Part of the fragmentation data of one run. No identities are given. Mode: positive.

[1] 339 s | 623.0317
- mass_to_charge = 331.9517 intensity = 317
- mass_to_charge = 393.9705 intensity = 428
- mass_to_charge = 413.9781 intensity = 280
- mass_to_charge = 415.9700 intensity = 197
- mass_to_charge = 455.9855 intensity = 268
- mass_to_charge = 475.9927 intensity = 283
- mass_to_charge = 477.9920 intensity = 437
- mass_to_charge = 540.0080 intensity = 808
- mass_to_charge = 558.0193 intensity = 258
- mass_to_charge = 623.0317 intensity = 999

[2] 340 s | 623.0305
- mass_to_charge = 125.9919 intensity = 174
- mass_to_charge = 393.9718 intensity = 467
- mass_to_charge = 413.9772 intensity = 234
- mass_to_charge = 415.9731 intensity = 230
- mass_to_charge = 455.9867 intensity = 302
- mass_to_charge = 475.9946 intensity = 269
- mass_to_charge = 477.9901 intensity = 429
- mass_to_charge = 540.0071 intensity = 807
- mass_to_charge = 558.0148 intensity = 196
- mass_to_charge = 623.0309 intensity = 999

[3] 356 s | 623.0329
- mass_to_charge = 331.9559 intensity = 225
- mass_to_charge = 393.9706 intensity = 379
- mass_to_charge = 413.9785 intensity = 267
- mass_to_charge = 455.9880 intensity = 330
- mass_to_charge = 475.9926 intensity = 300
- mass_to_charge = 477.9897 intensity = 423
- mass_to_charge = 540.0067 intensity = 789
- mass_to_charge = 623.0327 intensity = 999

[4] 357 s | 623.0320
- mass_to_charge = 289.9440 intensity = 196
- mass_to_charge = 331.9528 intensity = 358
- mass_to_charge = 393.9720 intensity = 419
- mass_to_charge = 413.9799 intensity = 220
- mass_to_charge = 455.9875 intensity = 248
- mass_to_charge = 475.9940 intensity = 291
- mass_to_charge = 477.9916 intensity = 369
- mass_to_charge = 540.0067 intensity = 718
- mass_to_charge = 623.0308 intensity = 999

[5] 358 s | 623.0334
- mass_to_charge = 331.9527 intensity = 373
- mass_to_charge = 393.9702 intensity = 454
- mass_to_charge = 413.9744 intensity = 332
- mass_to_charge = 415.9715 intensity = 247
- mass_to_charge = 475.9934 intensity = 306
- mass_to_charge = 477.9901 intensity = 557
- mass_to_charge = 540.0057 intensity = 999
- mass_to_charge = 558.0176 intensity = 348
- mass_to_charge = 623.0326 intensity = 994

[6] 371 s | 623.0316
- mass_to_charge = 331.9558 intensity = 241
- mass_to_charge = 351.9598 intensity = 157
- mass_to_charge = 393.9686 intensity = 337
- mass_to_charge = 413.9787 intensity = 261
- mass_to_charge = 455.9877 intensity = 223
- mass_to_charge = 475.9907 intensity = 302
- mass_to_charge = 477.9881 intensity = 334
- mass_to_charge = 540.0060 intensity = 648
- mass_to_charge = 558.0157 intensity = 284
- mass_to_charge = 623.0299 intensity = 999

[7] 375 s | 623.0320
- mass_to_charge = 269.9367 intensity = 171
- mass_to_charge = 331.9521 intensity = 274
- mass_to_charge = 351.9583 intensity = 175
- mass_to_charge = 393.9694 intensity = 378
- mass_to_charge = 455.9870 intensity = 313
- mass_to_charge = 475.9943 intensity = 227
- mass_to_charge = 477.9926 intensity = 358
- mass_to_charge = 540.0063 intensity = 699
- mass_to_charge = 558.0164 intensity = 299
- mass_to_charge = 623.0309 intensity = 999

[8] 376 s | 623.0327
- mass_to_charge = 331.9548 intensity = 282
- mass_to_charge = 393.9716 intensity = 382
- mass_to_charge = 413.9761 intensity = 273
- mass_to_charge = 415.9744 intensity = 224
- mass_to_charge = 455.9871 intensity = 241
- mass_to_charge = 475.9955 intensity = 303
- mass_to_charge = 477.9874 intensity = 370
- mass_to_charge = 540.0054 intensity = 662
- mass_to_charge = 558.0156 intensity = 364
- mass_to_charge = 623.0312 intensity = 999

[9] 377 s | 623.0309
- mass_to_charge = 289.9435 intensity = 229
- mass_to_charge = 331.9525 intensity = 228
- mass_to_charge = 351.9613 intensity = 187
- mass_to_charge = 393.9701 intensity = 413
- mass_to_charge = 413.9754 intensity = 302
- mass_to_charge = 455.9868 intensity = 344
- mass_to_charge = 477.9894 intensity = 304
- mass_to_charge = 540.0065 intensity = 800
- mass_to_charge = 558.0173 intensity = 407
- mass_to_charge = 623.0317 intensity = 999

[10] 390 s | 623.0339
- mass_to_charge = 331.9547 intensity = 196
- mass_to_charge = 393.9709 intensity = 443
- mass_to_charge = 413.9760 intensity = 257
- mass_to_charge = 455.9902 intensity = 268
- mass_to_charge = 475.9943 intensity = 320
- mass_to_charge = 477.9886 intensity = 334
- mass_to_charge = 540.0073 intensity = 674
- mass_to_charge = 558.0137 intensity = 258
- mass_to_charge = 623.0314 intensity = 999

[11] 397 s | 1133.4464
- mass_to_charge = 167.0811 intensity = 138
- mass_to_charge = 183.1482 intensity = 53
- mass_to_charge = 195.0764 intensity = 87
- mass_to_charge = 215.1391 intensity = 69
- mass_to_charge = 259.0742 intensity = 339
- mass_to_charge = 330.1461 intensity = 73
- mass_to_charge = 1133.4467 intensity = 999

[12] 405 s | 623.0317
- mass_to_charge = 289.9435 intensity = 264
- mass_to_charge = 331.9534 intensity = 254
- mass_to_charge = 393.9700 intensity = 349
- mass_to_charge = 455.9895 intensity = 239
- mass_to_charge = 477.9906 intensity = 352
- mass_to_charge = 540.0038 intensity = 922
- mass_to_charge = 558.0195 intensity = 284
- mass_to_charge = 623.0322 intensity = 999

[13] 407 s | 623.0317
- mass_to_charge = 125.9914 intensity = 187
- mass_to_charge = 331.9526 intensity = 264
- mass_to_charge = 393.9706 intensity = 372
- mass_to_charge = 415.9739 intensity = 236
- mass_to_charge = 455.9871 intensity = 263
- mass_to_charge = 475.9952 intensity = 298
- mass_to_charge = 477.9910 intensity = 314
- mass_to_charge = 540.0070 intensity = 718
- mass_to_charge = 558.0165 intensity = 259
- mass_to_charge = 623.0315 intensity = 999

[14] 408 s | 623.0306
- mass_to_charge = 125.9913 intensity = 209
- mass_to_charge = 289.9418 intensity = 262
- mass_to_charge = 393.9706 intensity = 458
- mass_to_charge = 413.9762 intensity = 400
- mass_to_charge = 415.9740 intensity = 247
- mass_to_charge = 475.9943 intensity = 337
- mass_to_charge = 477.9903 intensity = 455
- mass_to_charge = 540.0068 intensity = 810
- mass_to_charge = 558.0143 intensity = 372
- mass_to_charge = 623.0296 intensity = 999

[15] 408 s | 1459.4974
- mass_to_charge = 249.1238 intensity = 52
- mass_to_charge = 1457.1597 intensity = 326
- mass_to_charge = 1457.4915 intensity = 668
- mass_to_charge = 1457.8259 intensity = 999
- mass_to_charge = 1459.4949 intensity = 222

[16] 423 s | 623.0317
- mass_to_charge = 331.9546 intensity = 293
- mass_to_charge = 393.9721 intensity = 360
- mass_to_charge = 413.9802 intensity = 230
- mass_to_charge = 475.9951 intensity = 258
- mass_to_charge = 477.9897 intensity = 246
- mass_to_charge = 540.0045 intensity = 612
- mass_to_charge = 558.0164 intensity = 202
- mass_to_charge = 623.0311 intensity = 999

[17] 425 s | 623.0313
- mass_to_charge = 289.9437 intensity = 199
- mass_to_charge = 331.9529 intensity = 261
- mass_to_charge = 393.9715 intensity = 357
- mass_to_charge = 413.9758 intensity = 193
- mass_to_charge = 415.9743 intensity = 221
- mass_to_charge = 475.9930 intensity = 277
- mass_to_charge = 477.9884 intensity = 360
- mass_to_charge = 540.0044 intensity = 574
- mass_to_charge = 623.0309 intensity = 999

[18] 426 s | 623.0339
- mass_to_charge = 331.9551 intensity = 341
- mass_to_charge = 351.9612 intensity = 231
- mass_to_charge = 393.9708 intensity = 505
- mass_to_charge = 413.9734 intensity = 301
- mass_to_charge = 455.9883 intensity = 285
- mass_to_charge = 475.9938 intensity = 290
- mass_to_charge = 477.9892 intensity = 414
- mass_to_charge = 540.0068 intensity = 676
- mass_to_charge = 558.0157 intensity = 246
- mass_to_charge = 623.0286 intensity = 999

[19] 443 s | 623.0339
- mass_to_charge = 331.9549 intensity = 240
- mass_to_charge = 393.9701 intensity = 331
- mass_to_charge = 413.9781 intensity = 246
- mass_to_charge = 455.9879 intensity = 282
- mass_to_charge = 475.9920 intensity = 270
- mass_to_charge = 477.9876 intensity = 311
- mass_to_charge = 540.0061 intensity = 701
- mass_to_charge = 558.0156 intensity = 267
- mass_to_charge = 623.0316 intensity = 999

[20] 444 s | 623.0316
- mass_to_charge = 331.9543 intensity = 322
- mass_to_charge = 393.9722 intensity = 458
- mass_to_charge = 413.9782 intensity = 309
- mass_to_charge = 415.9728 intensity = 243
- mass_to_charge = 455.9888 intensity = 335
- mass_to_charge = 475.9950 intensity = 287
- mass_to_charge = 477.9876 intensity = 526
- mass_to_charge = 540.0070 intensity = 830
- mass_to_charge = 558.0164 intensity = 329
- mass_to_charge = 623.0290 intensity = 999

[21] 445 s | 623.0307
- mass_to_charge = 289.9410 intensity = 152
- mass_to_charge = 393.9702 intensity = 397
- mass_to_charge = 455.9882 intensity = 236
- mass_to_charge = 475.9946 intensity = 233
- mass_to_charge = 477.9894 intensity = 332
- mass_to_charge = 540.0059 intensity = 653
- mass_to_charge = 558.0167 intensity = 358
- mass_to_charge = 623.0311 intensity = 999

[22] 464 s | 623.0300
- mass_to_charge = 331.9530 intensity = 240
- mass_to_charge = 393.9713 intensity = 323
- mass_to_charge = 413.9767 intensity = 238
- mass_to_charge = 455.9879 intensity = 330
- mass_to_charge = 475.9940 intensity = 255
- mass_to_charge = 477.9899 intensity = 328
- mass_to_charge = 540.0070 intensity = 619
- mass_to_charge = 558.0159 intensity = 209
- mass_to_charge = 623.0295 intensity = 999

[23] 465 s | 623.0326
- mass_to_charge = 331.9518 intensity = 218
- mass_to_charge = 393.9676 intensity = 243
- mass_to_charge = 455.9870 intensity = 233
- mass_to_charge = 475.9923 intensity = 266
- mass_to_charge = 477.9886 intensity = 331
- mass_to_charge = 540.0054 intensity = 615
- mass_to_charge = 558.0159 intensity = 287
- mass_to_charge = 623.0311 intensity = 999

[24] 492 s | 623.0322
- mass_to_charge = 331.9535 intensity = 235
- mass_to_charge = 393.9698 intensity = 321
- mass_to_charge = 413.9772 intensity = 194
- mass_to_charge = 415.9737 intensity = 182
- mass_to_charge = 455.9872 intensity = 225
- mass_to_charge = 475.9937 intensity = 338
- mass_to_charge = 477.9882 intensity = 401
- mass_to_charge = 540.0065 intensity = 660
- mass_to_charge = 558.0159 intensity = 263
- mass_to_charge = 623.0287 intensity = 999

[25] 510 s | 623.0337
- mass_to_charge = 331.9535 intensity = 242
- mass_to_charge = 393.9705 intensity = 381
- mass_to_charge = 413.9767 intensity = 281
- mass_to_charge = 415.9712 intensity = 254
- mass_to_charge = 455.9886 intensity = 293
- mass_to_charge = 475.9941 intensity = 261
- mass_to_charge = 477.9885 intensity = 390
- mass_to_charge = 540.0047 intensity = 799
- mass_to_charge = 558.0164 intensity = 402
- mass_to_charge = 623.0302 intensity = 999

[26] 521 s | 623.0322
- mass_to_charge = 393.9723 intensity = 420
- mass_to_charge = 413.9775 intensity = 285
- mass_to_charge = 455.9883 intensity = 237
- mass_to_charge = 475.9946 intensity = 374
- mass_to_charge = 477.9919 intensity = 321
- mass_to_charge = 540.0063 intensity = 813
- mass_to_charge = 558.0170 intensity = 233
- mass_to_charge = 623.0338 intensity = 999

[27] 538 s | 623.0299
- mass_to_charge = 331.9543 intensity = 256
- mass_to_charge = 393.9703 intensity = 409
- mass_to_charge = 413.9769 intensity = 289
- mass_to_charge = 415.9713 intensity = 261
- mass_to_charge = 455.9894 intensity = 307
- mass_to_charge = 475.9958 intensity = 429
- mass_to_charge = 477.9898 intensity = 424
- mass_to_charge = 540.0090 intensity = 814
- mass_to_charge = 558.0184 intensity = 355
- mass_to_charge = 623.0296 intensity = 999

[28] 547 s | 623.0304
- mass_to_charge = 331.9539 intensity = 269
- mass_to_charge = 393.9699 intensity = 483
- mass_to_charge = 413.9765 intensity = 320
- mass_to_charge = 415.9725 intensity = 230
- mass_to_charge = 455.9883 intensity = 355
- mass_to_charge = 475.9946 intensity = 373
- mass_to_charge = 477.9906 intensity = 520
- mass_to_charge = 540.0063 intensity = 999
- mass_to_charge = 558.0178 intensity = 353
- mass_to_charge = 623.0331 intensity = 340

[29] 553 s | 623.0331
- mass_to_charge = 393.9695 intensity = 390
- mass_to_charge = 455.9862 intensity = 270
- mass_to_charge = 475.9938 intensity = 267
- mass_to_charge = 477.9896 intensity = 335
- mass_to_charge = 540.0052 intensity = 588
- mass_to_charge = 623.0305 intensity = 999

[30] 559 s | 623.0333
- mass_to_charge = 393.9713 intensity = 364
- mass_to_charge = 398.2390 intensity = 227
- mass_to_charge = 413.9759 intensity = 211
- mass_to_charge = 415.9710 intensity = 216
- mass_to_charge = 455.9876 intensity = 289
- mass_to_charge = 475.9960 intensity = 269
- mass_to_charge = 477.9887 intensity = 486
- mass_to_charge = 540.0064 intensity = 672
- mass_to_charge = 558.0154 intensity = 292
- mass_to_charge = 623.0303 intensity = 999

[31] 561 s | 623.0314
- mass_to_charge = 331.9525 intensity = 215
- mass_to_charge = 393.9710 intensity = 400
- mass_to_charge = 413.9761 intensity = 258
- mass_to_charge = 475.9915 intensity = 285
- mass_to_charge = 477.9891 intensity = 306
- mass_to_charge = 540.0056 intensity = 737
- mass_to_charge = 623.0303 intensity = 999

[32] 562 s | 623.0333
- mass_to_charge = 331.9536 intensity = 275
- mass_to_charge = 393.9700 intensity = 402
- mass_to_charge = 398.2395 intensity = 353
- mass_to_charge = 413.9776 intensity = 254
- mass_to_charge = 455.9890 intensity = 347
- mass_to_charge = 475.9910 intensity = 327
- mass_to_charge = 477.9885 intensity = 304
- mass_to_charge = 540.0072 intensity = 738
- mass_to_charge = 623.0296 intensity = 999

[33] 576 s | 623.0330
- mass_to_charge = 331.9543 intensity = 297
- mass_to_charge = 393.9695 intensity = 487
- mass_to_charge = 413.9749 intensity = 320
- mass_to_charge = 455.9854 intensity = 242
- mass_to_charge = 475.9949 intensity = 277
- mass_to_charge = 477.9883 intensity = 408
- mass_to_charge = 540.0062 intensity = 780
- mass_to_charge = 558.0181 intensity = 267
- mass_to_charge = 623.0323 intensity = 999

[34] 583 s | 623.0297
- mass_to_charge = 331.9537 intensity = 229
- mass_to_charge = 393.9713 intensity = 416
- mass_to_charge = 475.9933 intensity = 292
- mass_to_charge = 477.9891 intensity = 529
- mass_to_charge = 540.0069 intensity = 695
- mass_to_charge = 558.0150 intensity = 263
- mass_to_charge = 623.0302 intensity = 999

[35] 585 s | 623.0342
- mass_to_charge = 125.9908 intensity = 197
- mass_to_charge = 393.9718 intensity = 433
- mass_to_charge = 415.9720 intensity = 226
- mass_to_charge = 455.9864 intensity = 326
- mass_to_charge = 475.9958 intensity = 304
- mass_to_charge = 477.9883 intensity = 504
- mass_to_charge = 540.0074 intensity = 837
- mass_to_charge = 558.0195 intensity = 300
- mass_to_charge = 623.0328 intensity = 999

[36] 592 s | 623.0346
- mass_to_charge = 331.9530 intensity = 284
- mass_to_charge = 351.9604 intensity = 243
- mass_to_charge = 393.9709 intensity = 359
- mass_to_charge = 415.9716 intensity = 290
- mass_to_charge = 455.9882 intensity = 253
- mass_to_charge = 475.9930 intensity = 305
- mass_to_charge = 477.9892 intensity = 335
- mass_to_charge = 540.0063 intensity = 763
- mass_to_charge = 558.0140 intensity = 226
- mass_to_charge = 623.0293 intensity = 999

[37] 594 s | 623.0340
- mass_to_charge = 331.9515 intensity = 255
- mass_to_charge = 393.9695 intensity = 405
- mass_to_charge = 475.9926 intensity = 335
- mass_to_charge = 477.9895 intensity = 396
- mass_to_charge = 540.0069 intensity = 690
- mass_to_charge = 558.0136 intensity = 262
- mass_to_charge = 623.0319 intensity = 999

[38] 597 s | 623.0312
- mass_to_charge = 331.9558 intensity = 336
- mass_to_charge = 393.9711 intensity = 412
- mass_to_charge = 455.9870 intensity = 315
- mass_to_charge = 475.9928 intensity = 430
- mass_to_charge = 477.9910 intensity = 447
- mass_to_charge = 540.0067 intensity = 757
- mass_to_charge = 558.0190 intensity = 307
- mass_to_charge = 623.0314 intensity = 999

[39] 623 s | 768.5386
- mass_to_charge = 376.2595 intensity = 999
- mass_to_charge = 377.2629 intensity = 217
- mass_to_charge = 378.2666 intensity = 21
- mass_to_charge = 393.2857 intensity = 372
- mass_to_charge = 394.2865 intensity = 91
- mass_to_charge = 395.2318 intensity = 23
- mass_to_charge = 398.2414 intensity = 780
- mass_to_charge = 582.8560 intensity = 23

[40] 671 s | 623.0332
- mass_to_charge = 393.9713 intensity = 405
- mass_to_charge = 477.9887 intensity = 666
- mass_to_charge = 540.0082 intensity = 795
- mass_to_charge = 558.0183 intensity = 407
- mass_to_charge = 623.0319 intensity = 999

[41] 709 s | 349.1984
- mass_to_charge = 91.0540 intensity = 46
- mass_to_charge = 349.1977 intensity = 999

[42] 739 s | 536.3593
- mass_to_charge = 86.0969 intensity = 55
- mass_to_charge = 104.1070 intensity = 999
- mass_to_charge = 132.1015 intensity = 225
- mass_to_charge = 536.3564 intensity = 597

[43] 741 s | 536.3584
- mass_to_charge = 86.0971 intensity = 48
- mass_to_charge = 104.1071 intensity = 999
- mass_to_charge = 105.1106 intensity = 48
- mass_to_charge = 132.1019 intensity = 218
- mass_to_charge = 536.3559 intensity = 569

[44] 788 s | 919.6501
- mass_to_charge = 104.1069 intensity = 453
- mass_to_charge = 105.1102 intensity = 27
- mass_to_charge = 184.0733 intensity = 36
- mass_to_charge = 482.3594 intensity = 999
- mass_to_charge = 483.3628 intensity = 244
- mass_to_charge = 484.3652 intensity = 32

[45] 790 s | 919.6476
- mass_to_charge = 104.1072 intensity = 489
- mass_to_charge = 105.1107 intensity = 30
- mass_to_charge = 184.0741 intensity = 35
- mass_to_charge = 482.3595 intensity = 999
- mass_to_charge = 483.3634 intensity = 266
- mass_to_charge = 484.3660 intensity = 33

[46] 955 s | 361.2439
- mass_to_charge = 102.9517 intensity = 55
- mass_to_charge = 104.9681 intensity = 257
- mass_to_charge = 105.0333 intensity = 84
- mass_to_charge = 122.9784 intensity = 111
- mass_to_charge = 204.0810 intensity = 95
- mass_to_charge = 232.0760 intensity = 334
- mass_to_charge = 250.0858 intensity = 276
- mass_to_charge = 361.2440 intensity = 999

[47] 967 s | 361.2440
- mass_to_charge = 71.0858 intensity = 26
- mass_to_charge = 102.9518 intensity = 92
- mass_to_charge = 104.9676 intensity = 406
- mass_to_charge = 122.9784 intensity = 147
- mass_to_charge = 232.0755 intensity = 36
- mass_to_charge = 250.0836 intensity = 30
- mass_to_charge = 361.2432 intensity = 999

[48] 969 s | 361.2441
- mass_to_charge = 90.9154 intensity = 28
- mass_to_charge = 102.9520 intensity = 96
- mass_to_charge = 104.9679 intensity = 404
- mass_to_charge = 122.9785 intensity = 148
- mass_to_charge = 179.1436 intensity = 27
- mass_to_charge = 361.2431 intensity = 999

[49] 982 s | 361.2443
- mass_to_charge = 102.9520 intensity = 91
- mass_to_charge = 104.9679 intensity = 443
- mass_to_charge = 122.9782 intensity = 207
- mass_to_charge = 361.2439 intensity = 999

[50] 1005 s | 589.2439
- mass_to_charge = 471.2151 intensity = 32
- mass_to_charge = 485.2341 intensity = 81
- mass_to_charge = 486.2375 intensity = 35
- mass_to_charge = 529.2242 intensity = 150
- mass_to_charge = 530.2271 intensity = 116
- mass_to_charge = 531.2336 intensity = 29
- mass_to_charge = 587.2260 intensity = 39
- mass_to_charge = 589.2435 intensity = 999

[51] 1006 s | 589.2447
- mass_to_charge = 485.2342 intensity = 97
- mass_to_charge = 486.2376 intensity = 40
- mass_to_charge = 529.2244 intensity = 115
- mass_to_charge = 530.2278 intensity = 109
- mass_to_charge = 587.2273 intensity = 47
- mass_to_charge = 589.2422 intensity = 999

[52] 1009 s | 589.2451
- mass_to_charge = 483.2174 intensity = 54
- mass_to_charge = 485.2338 intensity = 101
- mass_to_charge = 486.2379 intensity = 52
- mass_to_charge = 529.2237 intensity = 138
- mass_to_charge = 530.2308 intensity = 100
- mass_to_charge = 587.2280 intensity = 277
- mass_to_charge = 589.2423 intensity = 999

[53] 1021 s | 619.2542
- mass_to_charge = 184.0744 intensity = 74
- mass_to_charge = 501.2251 intensity = 80
- mass_to_charge = 515.2394 intensity = 69
- mass_to_charge = 527.2037 intensity = 55
- mass_to_charge = 531.2024 intensity = 78
- mass_to_charge = 587.2294 intensity = 86
- mass_to_charge = 619.2534 intensity = 999

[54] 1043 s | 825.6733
- mass_to_charge = 173.0956 intensity = 33
- mass_to_charge = 175.1112 intensity = 52
- mass_to_charge = 184.0728 intensity = 306
- mass_to_charge = 191.1062 intensity = 344
- mass_to_charge = 192.1099 intensity = 42
- mass_to_charge = 395.3302 intensity = 203
- mass_to_charge = 396.3343 intensity = 55
- mass_to_charge = 413.3408 intensity = 999
- mass_to_charge = 414.3442 intensity = 263
- mass_to_charge = 415.3474 intensity = 33

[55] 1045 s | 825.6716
- mass_to_charge = 173.0957 intensity = 33
- mass_to_charge = 175.1115 intensity = 53
- mass_to_charge = 184.0730 intensity = 333
- mass_to_charge = 191.1064 intensity = 341
- mass_to_charge = 192.1098 intensity = 47
- mass_to_charge = 395.3307 intensity = 212
- mass_to_charge = 396.3338 intensity = 60
- mass_to_charge = 413.3409 intensity = 999
- mass_to_charge = 414.3447 intensity = 281
- mass_to_charge = 415.3483 intensity = 30

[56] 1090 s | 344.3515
- mass_to_charge = 74.0602 intensity = 283
- mass_to_charge = 344.3515 intensity = 999

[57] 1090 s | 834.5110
- mass_to_charge = 137.0595 intensity = 240
- mass_to_charge = 184.0731 intensity = 418
- mass_to_charge = 231.1748 intensity = 109
- mass_to_charge = 249.1844 intensity = 201
- mass_to_charge = 277.1796 intensity = 999
- mass_to_charge = 278.1830 intensity = 177
- mass_to_charge = 617.4765 intensity = 117
- mass_to_charge = 649.5016 intensity = 128
- mass_to_charge = 802.4860 intensity = 105
- mass_to_charge = 834.5109 intensity = 399

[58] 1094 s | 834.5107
- mass_to_charge = 137.0596 intensity = 228
- mass_to_charge = 184.0729 intensity = 589
- mass_to_charge = 231.1741 intensity = 91
- mass_to_charge = 249.1843 intensity = 192
- mass_to_charge = 277.1793 intensity = 999
- mass_to_charge = 278.1826 intensity = 159
- mass_to_charge = 617.4771 intensity = 120
- mass_to_charge = 649.5026 intensity = 108
- mass_to_charge = 802.4870 intensity = 113
- mass_to_charge = 834.5114 intensity = 415

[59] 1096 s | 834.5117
- mass_to_charge = 137.0592 intensity = 219
- mass_to_charge = 184.0729 intensity = 872
- mass_to_charge = 249.1843 intensity = 214
- mass_to_charge = 277.1793 intensity = 999
- mass_to_charge = 278.1817 intensity = 166
- mass_to_charge = 617.4783 intensity = 107
- mass_to_charge = 649.5034 intensity = 118
- mass_to_charge = 802.4854 intensity = 96
- mass_to_charge = 832.5856 intensity = 119
- mass_to_charge = 834.5104 intensity = 469

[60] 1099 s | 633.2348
- mass_to_charge = 184.0735 intensity = 36
- mass_to_charge = 531.2023 intensity = 347
- mass_to_charge = 532.2079 intensity = 93
- mass_to_charge = 633.2332 intensity = 999

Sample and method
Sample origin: Orbicella faveolata
MS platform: impact II
Preparation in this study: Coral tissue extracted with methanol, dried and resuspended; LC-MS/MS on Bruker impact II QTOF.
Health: healthy (SCTLD absent)
Treatment: amoxicillin
Material: coral tissue extract
Setting: Looe
Time: Winter
Data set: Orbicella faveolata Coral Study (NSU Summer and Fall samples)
